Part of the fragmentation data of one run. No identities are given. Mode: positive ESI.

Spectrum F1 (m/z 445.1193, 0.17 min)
131.993:5 143.037:14 168.129:7 170.978:7 191.774:11 202.201:4 262.758:7 282.862:5 319.828:7 339.844:5 341.018:8 341.359:44 341.419:6 343.119:13 348.928:10 353.212:8 359.028:10 360.958:6 384.427:5 392.389:5 429.087:100

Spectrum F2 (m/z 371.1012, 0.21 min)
143.044:17 144.977:6 170.983:6 173.081:7 180.220:4 191.781:14 193.238:6 282.301:6 307.703:8 319.740:7 341.283:5 341.324:44 341.379:5 343.114:11 355.069:100

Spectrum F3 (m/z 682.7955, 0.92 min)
258.900:6 341.270:3 341.337:12 341.399:4 343.121:6 348.942:4 394.875:22 410.848:20 446.889:5 462.860:38 467.022:10 474.939:4 478.835:24 530.848:35 546.822:100 572.120:9 598.836:34 614.809:28 626.568:3 672.511:11

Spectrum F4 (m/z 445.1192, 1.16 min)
130.951:4 143.038:17 156.987:8 168.141:7 170.095:5 191.775:13 262.719:9 282.185:6 307.691:7 319.677:7 319.699:6 341.016:8 341.324:43 343.144:10 348.947:9 359.022:6 383.831:6 429.087:100

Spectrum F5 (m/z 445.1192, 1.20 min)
138.944:6 143.022:7 143.032:11 143.043:8 173.068:9 191.780:6 303.683:5 319.698:6 319.811:6 341.018:10 341.301:40 343.112:15 348.942:8 429.088:100

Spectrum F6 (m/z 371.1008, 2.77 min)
94.964:4 134.086:3 142.064:3 143.026:6 143.034:7 143.045:3 144.182:3 168.160:4 173.066:4 191.770:5 198.134:4 199.781:4 319.792:5 319.960:4 341.186:5 341.299:28 341.410:5 343.106:9 348.936:5 352.424:4 353.178:4 355.069:100

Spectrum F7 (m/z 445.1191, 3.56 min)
143.088:6 143.184:6 161.864:5 170.966:5 193.198:6 193.216:5 193.245:9 262.711:5 307.933:5 319.704:6 319.823:5 319.837:5 320.031:5 341.014:8 341.292:35 343.109:12 348.907:6 359.029:11 397.730:5 398.135:4 409.980:6 429.088:100

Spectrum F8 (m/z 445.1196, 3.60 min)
143.181:14 160.133:5 168.121:8 191.966:13 193.240:12 239.790:14 250.955:5 282.987:5 317.023:5 319.736:9 341.020:12 341.163:7 341.350:40 341.389:10 343.106:14 343.195:6 359.030:7 429.087:100 434.483:5

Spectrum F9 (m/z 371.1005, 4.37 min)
103.985:6 112.034:4 116.030:4 143.176:8 143.182:9 173.965:4 191.962:11 193.206:5 193.230:8 239.791:7 262.714:10 318.315:5 333.135:6 341.361:35 343.108:9 343.131:6 348.951:5 355.069:100

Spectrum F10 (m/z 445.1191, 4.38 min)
124.117:6 127.859:5 143.170:6 143.185:8 173.137:6 191.967:5 193.192:7 193.210:9 193.233:13 200.002:5 319.693:7 319.752:7 341.017:9 341.257:6 341.371:41 341.692:6 343.106:12 348.939:9 365.064:5 429.088:100

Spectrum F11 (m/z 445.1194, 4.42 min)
143.183:6 168.124:9 173.131:6 189.045:6 193.201:8 193.220:8 193.250:14 239.815:5 248.926:5 248.942:5 281.293:6 309.929:5 319.707:7 319.890:5 332.692:6 341.351:44 343.110:16 348.912:10 353.331:10 353.405:5 353.428:5 429.088:100

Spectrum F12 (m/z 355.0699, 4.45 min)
143.189:21 191.977:18 193.237:18 239.805:14 266.999:45 268.979:13 285.009:100 308.015:13 341.316:11 341.369:51 341.423:10 343.110:13 348.937:10

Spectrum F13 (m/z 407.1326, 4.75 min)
143.190:13 167.092:6 170.983:6 179.053:14 191.975:14 193.239:7 197.064:15 223.043:97 239.804:8 241.054:53 308.016:7 319.153:100 327.694:5 337.163:95 341.224:6 341.282:6 341.334:37 343.114:11 343.144:7 350.112:11 363.143:91 381.153:8

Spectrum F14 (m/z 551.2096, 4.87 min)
168.125:8 173.134:7 193.247:15 270.072:7 276.770:6 283.967:7 287.100:100 299.746:7 319.697:7 322.364:7 341.219:8 341.333:41 341.381:10 343.012:8 343.108:15 353.374:10 409.758:9 409.837:10 466.855:7 467.006:29 474.921:9 533.197:9

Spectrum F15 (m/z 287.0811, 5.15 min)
70.921:3 95.062:3 143.182:5 177.067:100 191.967:6 193.244:4 239.792:5

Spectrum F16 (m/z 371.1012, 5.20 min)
136.849:5 143.178:11 167.023:5 191.966:10 193.212:11 193.225:9 239.777:7 239.796:9 240.744:6 272.031:5 319.388:6 319.723:6 341.303:11 341.352:46 341.400:11 343.112:13 355.069:100

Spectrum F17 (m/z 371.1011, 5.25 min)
167.131:7 170.972:7 193.198:12 193.216:13 193.239:8 196.788:7 206.034:7 239.798:9 319.315:7 319.708:9 329.345:7 341.254:9 341.357:45 343.104:13 348.931:10 355.069:100

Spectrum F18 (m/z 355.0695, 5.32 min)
87.994:7 136.981:6 138.945:7 143.182:17 175.980:6 191.966:13 193.156:9 193.180:13 193.199:19 193.228:13 222.949:6 234.898:6 239.794:15 266.999:34 268.978:16 285.009:100 307.999:8 319.343:9 325.946:7 341.333:52 343.107:16 348.947:8

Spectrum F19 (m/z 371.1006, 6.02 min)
96.131:5 107.130:6 117.114:5 117.990:6 143.148:7 173.111:6 191.928:6 193.193:7 193.212:17 196.076:6 218.118:7 243.027:7 262.768:6 277.093:6 319.338:6 319.703:11 341.380:48 343.122:14 348.935:9 353.315:8 355.069:100 369.194:6

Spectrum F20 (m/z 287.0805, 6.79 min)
70.921:3 95.967:3 143.191:4 170.984:3 177.067:100 193.205:4 193.224:3 193.249:5

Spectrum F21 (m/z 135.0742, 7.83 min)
86.906:3 95.063:3 107.079:100

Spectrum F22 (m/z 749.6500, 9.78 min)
239.796:6 269.044:4 308.003:4 319.726:5 319.840:5 341.411:30 343.113:8 348.926:6 375.328:100 441.295:3 467.015:17 474.929:8 533.052:4 572.517:8 572.642:12 572.774:12 578.802:4 599.288:3 626.623:4 626.708:6 672.496:19 672.694:4

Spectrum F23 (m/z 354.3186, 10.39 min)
143.181:22 191.966:17 239.790:13 295.278:10 307.992:9 313.293:35 319.680:12 319.875:8 331.303:100 341.329:13 341.381:53 343.098:11 348.924:11

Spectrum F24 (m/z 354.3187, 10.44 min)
92.861:6 143.179:13 158.198:6 170.981:5 191.961:13 193.243:9 239.785:15 273.805:5 280.212:7 283.297:5 285.008:10 295.286:7 303.679:7 307.991:9 309.059:5 313.291:36 331.302:100 341.396:45 343.023:7 343.116:14 344.803:5 348.947:9

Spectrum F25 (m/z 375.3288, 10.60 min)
92.858:3 143.137:5 168.132:4 191.974:5 191.996:3 192.054:3 193.986:4 207.887:3 211.205:20 262.776:4 277.327:3 308.028:5 313.237:100 319.782:5 319.837:4 319.948:5 341.376:9 341.420:26 343.121:9 348.946:4 353.426:4

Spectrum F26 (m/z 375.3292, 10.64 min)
95.003:5 114.132:3 128.095:4 173.141:5 193.248:8 211.205:22 252.223:4 262.768:4 313.236:100 319.755:4 341.359:8 341.402:32 343.117:11 348.938:5 353.359:6 361.253:3

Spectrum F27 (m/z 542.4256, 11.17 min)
143.128:4 193.170:6 193.189:7 193.228:7 193.247:4 211.188:3 239.753:3 240.905:3 287.259:4 341.282:6 341.393:23 343.102:8 348.918:5 353.391:3 371.226:7 383.844:3 435.017:3 435.134:4 467.000:17 474.911:6 481.376:3 525.398:100

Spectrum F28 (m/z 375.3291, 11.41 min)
143.079:4 168.126:8 170.972:5 193.191:8 193.214:9 193.235:9 211.204:27 279.737:5 313.237:100 319.697:7 341.410:39 343.116:11

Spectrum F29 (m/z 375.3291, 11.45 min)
94.996:10 143.081:6 165.061:7 168.137:7 173.127:11 193.192:8 193.211:12 193.235:16 211.206:27 258.788:6 262.713:15 313.237:100 319.372:8 319.746:7 340.839:6 341.111:6 341.268:9 341.369:30 341.402:34 343.136:18 348.923:11 353.322:14

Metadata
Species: Homo sapiens
Acquired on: LTQ Orbitrap
Time: 120 min
Method: positive ionization, DDA, LTQ Orbitrap
Treatment: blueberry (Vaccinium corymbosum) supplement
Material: urine
Data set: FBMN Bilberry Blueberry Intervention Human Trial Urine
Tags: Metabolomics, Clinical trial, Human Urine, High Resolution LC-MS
